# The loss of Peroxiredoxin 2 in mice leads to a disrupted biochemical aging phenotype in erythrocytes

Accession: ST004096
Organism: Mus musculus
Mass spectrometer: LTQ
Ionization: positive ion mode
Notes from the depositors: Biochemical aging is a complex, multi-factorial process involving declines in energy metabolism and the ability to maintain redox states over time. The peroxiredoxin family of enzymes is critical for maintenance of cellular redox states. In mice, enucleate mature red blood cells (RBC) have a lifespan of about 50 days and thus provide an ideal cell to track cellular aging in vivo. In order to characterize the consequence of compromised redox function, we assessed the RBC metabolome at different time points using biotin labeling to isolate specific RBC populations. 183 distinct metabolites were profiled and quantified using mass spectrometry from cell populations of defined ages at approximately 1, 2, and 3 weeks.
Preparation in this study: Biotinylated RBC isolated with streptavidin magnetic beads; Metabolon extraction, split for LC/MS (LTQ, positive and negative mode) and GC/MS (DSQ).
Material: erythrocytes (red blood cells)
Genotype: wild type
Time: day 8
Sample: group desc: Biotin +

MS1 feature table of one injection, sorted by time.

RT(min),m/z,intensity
6.35,494.0,8.1e3
6.36,297.1,2.8e4
6.36,272.1,2.7e4
6.36,302.1,2.2e4
6.36,283.1,2.0e4
6.36,311.7,2.0e4
6.36,376.2,1.2e4
6.36,156.3,9.0e3
6.36,524.8,8.6e3
6.36,462.4,7.8e3
6.36,389.5,7.5e3
6.37,278.3,5.7e4
6.37,114.2,4.8e4
6.37,295.0,4.6e4
6.37,225.1,2.6e4
6.37,227.1,2.4e4
6.37,241.1,2.2e4
6.37,281.1,2.0e4
6.37,242.1,2.0e4
6.37,236.1,1.9e4
6.37,249.1,1.4e4
6.37,259.9,3.8e4
6.37,213.0,3.6e4
6.37,482.7,1.5e4
6.37,441.9,7.9e3
6.38,184.1,5.4e4
6.38,340.7,1.8e4
6.38,339.1,1.5e4
6.38,334.5,1.2e4
6.39,130.2,5.7e4
6.39,136.2,5.3e4
6.39,309.0,4.9e4
6.39,212.1,4.9e4
6.39,193.2,3.5e4
6.39,190.1,2.7e4
6.39,312.1,2.7e4
6.39,300.1,2.6e4
6.39,254.1,2.5e4
6.39,284.1,2.4e4
6.39,262.1,2.4e4
6.39,134.2,2.3e4
6.39,314.0,2.2e4
6.39,142.2,1.3e4
6.39,413.6,9.9e3
6.39,535.6,7.5e3
6.39,522.0,7.4e3
6.39,350.2,7.1e3
6.39,257.1,3.1e4
6.39,219.1,2.4e4
6.39,251.1,2.3e4
6.39,216.1,2.3e4
6.39,303.0,1.7e4
6.39,282.0,1.4e4
6.39,275.2,1.1e4
6.39,450.5,8.4e3
6.39,438.2,7.3e3
6.40,296.0,4.0e4
6.40,339.9,2.3e4
6.40,363.6,1.9e4
6.40,261.1,1.7e4
6.40,341.8,9.7e3
6.41,141.2,3.0e4
6.41,385.3,2.6e4
6.41,329.2,2.3e4
6.41,252.1,1.4e4
6.41,415.1,1.1e4
6.41,373.3,1.0e4
6.41,377.4,9.1e3
6.41,428.1,8.7e3
6.41,524.2,8.6e3
6.41,210.9,3.9e4
6.41,299.1,2.8e4
6.41,526.2,2.8e4
6.41,370.4,2.4e4
6.41,222.0,2.4e4
6.41,540.2,1.4e4
6.41,803.8,1.1e4
6.41,807.4,9.3e3
6.41,335.2,9.3e3
6.41,351.2,7.6e3
6.41,549.8,7.4e3
6.42,170.1,4.2e4
6.42,389.8,7.9e3
6.42,365.0,7.7e3
6.42,379.9,7.3e3
6.43,375.4,2.4e4
6.43,214.1,2.3e4
6.43,364.0,1.1e4
6.43,431.8,8.6e3
6.43,353.1,1.8e4
6.43,374.1,1.2e4
6.44,410.2,3.4e4
6.44,371.3,1.5e4
6.44,363.2,1.4e4
6.44,496.8,7.0e3
6.45,183.1,4.5e4
6.45,162.1,3.2e4
6.45,804.4,2.0e4
6.45,239.1,1.7e4
6.45,406.6,1.3e4
